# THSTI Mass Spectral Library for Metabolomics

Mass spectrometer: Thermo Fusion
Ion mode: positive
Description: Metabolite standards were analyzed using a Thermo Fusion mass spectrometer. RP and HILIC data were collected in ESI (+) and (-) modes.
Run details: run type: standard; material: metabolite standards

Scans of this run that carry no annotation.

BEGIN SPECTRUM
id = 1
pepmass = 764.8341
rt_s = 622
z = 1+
454.0710 ... 4
365.2909 ... 3
301.2124 ... 4
288.9224 ... 100
220.9349 ... 34
200.1788 ... 3
186.0626 ... 4
158.9654 ... 5
131.0568 ... 4
90.9775 ... 21
END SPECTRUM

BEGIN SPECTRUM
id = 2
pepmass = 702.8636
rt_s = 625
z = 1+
602.8035 ... 5
493.5761 ... 4
386.1486 ... 4
350.8957 ... 8
288.9243 ... 7
226.9516 ... 100
158.9642 ... 59
147.0490 ... 4
90.9775 ... 28
90.9745 ... 6
END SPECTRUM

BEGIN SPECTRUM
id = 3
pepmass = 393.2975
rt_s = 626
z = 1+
387.3238 ... 61
377.0428 ... 66
374.1062 ... 70
257.2202 ... 66
232.9300 ... 100
201.0149 ... 76
147.1046 ... 64
90.9774 ... 72
80.9486 ... 68
77.9746 ... 63
END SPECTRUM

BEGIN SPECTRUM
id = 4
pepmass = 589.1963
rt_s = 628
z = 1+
589.1974 ... 100
584.8325 ... 8
333.7855 ... 8
312.9341 ... 9
226.2350 ... 10
118.9984 ... 9
103.1225 ... 8
90.9773 ... 13
67.9573 ... 8
51.0234 ... 8
END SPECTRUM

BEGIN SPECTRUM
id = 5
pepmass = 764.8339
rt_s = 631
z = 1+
468.7422 ... 3
350.8985 ... 4
288.9223 ... 100
226.9534 ... 4
220.9350 ... 38
158.9652 ... 6
121.1273 ... 3
90.9770 ... 25
77.9224 ... 3
74.9015 ... 3
END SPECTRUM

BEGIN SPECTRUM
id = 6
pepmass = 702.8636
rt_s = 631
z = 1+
691.6602 ... 4
638.8040 ... 4
589.0973 ... 4
350.8938 ... 5
288.9249 ... 18
226.9516 ... 100
220.9358 ... 6
207.1149 ... 4
158.9645 ... 52
90.9770 ... 40
END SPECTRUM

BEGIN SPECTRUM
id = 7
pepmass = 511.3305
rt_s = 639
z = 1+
361.1903 ... 5
357.1955 ... 5
343.1796 ... 85
325.1690 ... 27
221.0335 ... 28
220.9348 ... 5
217.0389 ... 8
203.0229 ... 100
185.0123 ... 32
90.9768 ... 9
END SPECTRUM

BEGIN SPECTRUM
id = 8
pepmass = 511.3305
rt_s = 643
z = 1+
361.1895 ... 7
357.1952 ... 7
344.1828 ... 7
343.1794 ... 85
325.1689 ... 29
221.0334 ... 27
217.0389 ... 7
203.0229 ... 100
185.0123 ... 35
90.9769 ... 10
END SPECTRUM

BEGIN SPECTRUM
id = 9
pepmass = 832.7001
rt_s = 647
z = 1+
688.8250 ... 3
406.3300 ... 51
403.0869 ... 3
398.4510 ... 3
361.3291 ... 10
360.3239 ... 100
288.9226 ... 41
220.9363 ... 12
104.8723 ... 2
90.9774 ... 4
END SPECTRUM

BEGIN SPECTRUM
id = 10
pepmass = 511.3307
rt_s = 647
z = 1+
361.1903 ... 9
357.1953 ... 7
344.1830 ... 6
343.1795 ... 92
325.1693 ... 21
221.0333 ... 27
217.0387 ... 3
203.0229 ... 100
185.0121 ... 36
90.9770 ... 12
END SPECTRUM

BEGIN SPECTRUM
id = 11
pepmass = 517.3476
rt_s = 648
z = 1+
449.3603 ... 100
431.1657 ... 7
424.2913 ... 6
422.0166 ... 7
310.2310 ... 6
158.9652 ... 8
158.0097 ... 5
90.9775 ... 27
63.0081 ... 5
53.9230 ... 5
END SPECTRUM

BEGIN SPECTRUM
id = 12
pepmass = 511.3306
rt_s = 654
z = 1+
366.0949 ... 4
357.1977 ... 5
343.1796 ... 65
325.1711 ... 15
221.0352 ... 22
220.9362 ... 6
203.0229 ... 100
185.0124 ... 27
94.8766 ... 4
90.9774 ... 30
END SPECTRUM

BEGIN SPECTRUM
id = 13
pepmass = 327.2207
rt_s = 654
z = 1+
327.2228 ... 14
313.2057 ... 100
295.1966 ... 13
213.9346 ... 9
182.1192 ... 9
160.8170 ... 8
109.9325 ... 9
98.9849 ... 16
83.8755 ... 8
73.1028 ... 10
END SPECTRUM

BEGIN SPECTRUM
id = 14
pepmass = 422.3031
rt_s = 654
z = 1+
395.3073 ... 14
394.3000 ... 100
386.0351 ... 15
376.2926 ... 54
371.3106 ... 15
294.2970 ... 16
116.0106 ... 12
90.9775 ... 55
END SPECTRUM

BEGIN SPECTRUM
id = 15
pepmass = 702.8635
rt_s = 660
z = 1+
383.1880 ... 5
361.0685 ... 4
288.9232 ... 5
264.1453 ... 4
246.8120 ... 4
246.7966 ... 4
226.9517 ... 100
220.9361 ... 7
158.9644 ... 55
90.9769 ... 38
END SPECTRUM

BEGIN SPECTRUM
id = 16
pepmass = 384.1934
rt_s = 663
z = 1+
217.0401 ... 77
183.9925 ... 48
151.9921 ... 49
144.0884 ... 45
95.0862 ... 79
90.9774 ... 100
83.0862 ... 56
81.0704 ... 56
74.0453 ... 48
63.0210 ... 46
END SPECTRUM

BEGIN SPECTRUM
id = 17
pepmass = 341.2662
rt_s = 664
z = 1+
341.2663 ... 100
339.2079 ... 4
286.7959 ... 5
280.9731 ... 4
90.9774 ... 25
88.0766 ... 20
80.9483 ... 11
END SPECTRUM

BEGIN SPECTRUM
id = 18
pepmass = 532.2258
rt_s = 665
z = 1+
402.7396 ... 5
376.3225 ... 26
374.1838 ... 7
360.3270 ... 22
358.3082 ... 100
218.1890 ... 5
158.1182 ... 5
147.1556 ... 5
104.9729 ... 5
90.9774 ... 9
END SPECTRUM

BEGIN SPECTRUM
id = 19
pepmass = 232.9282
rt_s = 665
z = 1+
208.6820 ... 5
173.5251 ... 100
173.5157 ... 20
170.2183 ... 5
129.6044 ... 5
118.2286 ... 4
84.9600 ... 29
84.9579 ... 5
63.5567 ... 4
59.8403 ... 4
END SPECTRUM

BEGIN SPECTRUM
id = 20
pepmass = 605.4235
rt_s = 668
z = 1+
605.4242 ... 100
376.3245 ... 2
315.7504 ... 2
315.0044 ... 2
156.1593 ... 2
123.9787 ... 2
108.1158 ... 2
104.0735 ... 2
90.9773 ... 3
72.0813 ... 2
END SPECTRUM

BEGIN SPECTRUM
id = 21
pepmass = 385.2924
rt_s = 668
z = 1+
385.2928 ... 100
359.6942 ... 1
359.4156 ... 1
329.8952 ... 2
317.0006 ... 1
235.0509 ... 9
217.0387 ... 36
199.0295 ... 8
185.0130 ... 2
75.9421 ... 1
END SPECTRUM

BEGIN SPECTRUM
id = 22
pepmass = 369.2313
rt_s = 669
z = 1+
341.2398 ... 100
323.2283 ... 32
201.0615 ... 22
198.2135 ... 17
90.9775 ... 35
77.9345 ... 15
52.9307 ... 14
END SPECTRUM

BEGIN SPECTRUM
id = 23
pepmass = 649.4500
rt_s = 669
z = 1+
649.4511 ... 100
561.9395 ... 4
496.3314 ... 4
439.0205 ... 4
220.9361 ... 5
213.1052 ... 3
144.1414 ... 3
142.8369 ... 3
90.9773 ... 10
87.0877 ... 4
END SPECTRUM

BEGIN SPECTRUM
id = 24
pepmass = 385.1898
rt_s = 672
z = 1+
275.7812 ... 4
235.0508 ... 24
231.0546 ... 6
217.0386 ... 100
199.0295 ... 19
185.0133 ... 6
134.1000 ... 4
127.1512 ... 4
125.9710 ... 4
97.1018 ... 6
END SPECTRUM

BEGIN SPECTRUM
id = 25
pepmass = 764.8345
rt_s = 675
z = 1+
358.8433 ... 4
288.9225 ... 100
220.9345 ... 37
213.1522 ... 4
210.1233 ... 3
155.8575 ... 4
105.0581 ... 4
90.9776 ... 23
88.8766 ... 4
END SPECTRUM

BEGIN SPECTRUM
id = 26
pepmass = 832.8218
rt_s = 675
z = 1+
776.6965 ... 7
617.1423 ... 5
472.0213 ... 4
448.1526 ... 5
416.8739 ... 5
293.7112 ... 5
288.9222 ... 100
220.9349 ... 38
150.1346 ... 5
90.9775 ... 19
END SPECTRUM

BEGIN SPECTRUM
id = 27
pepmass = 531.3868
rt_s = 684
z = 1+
531.3876 ... 100
408.1982 ... 1
367.3723 ... 1
251.9187 ... 1
242.2987 ... 1
171.8890 ... 1
92.0877 ... 1
91.0552 ... 1
90.9775 ... 1
59.0427 ... 4
END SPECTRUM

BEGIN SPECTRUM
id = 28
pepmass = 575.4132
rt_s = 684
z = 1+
575.4139 ... 100
463.0523 ... 1
158.9651 ... 1
145.8994 ... 1
90.9774 ... 2
77.9532 ... 1
63.9344 ... 4
END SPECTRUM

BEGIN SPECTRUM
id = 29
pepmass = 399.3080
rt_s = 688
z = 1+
399.3086 ... 100
378.0034 ... 1
343.3174 ... 1
340.2261 ... 1
339.2241 ... 5
321.2106 ... 8
295.0968 ... 1
283.0185 ... 1
173.8929 ... 1
171.0561 ... 1
END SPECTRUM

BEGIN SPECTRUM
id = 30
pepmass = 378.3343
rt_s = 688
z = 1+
378.3347 ... 100
212.0511 ... 32
198.0348 ... 11
188.0130 ... 52
184.0185 ... 20
173.9989 ... 43
170.0034 ... 18
159.9820 ... 73
142.0085 ... 17
127.9926 ... 24
END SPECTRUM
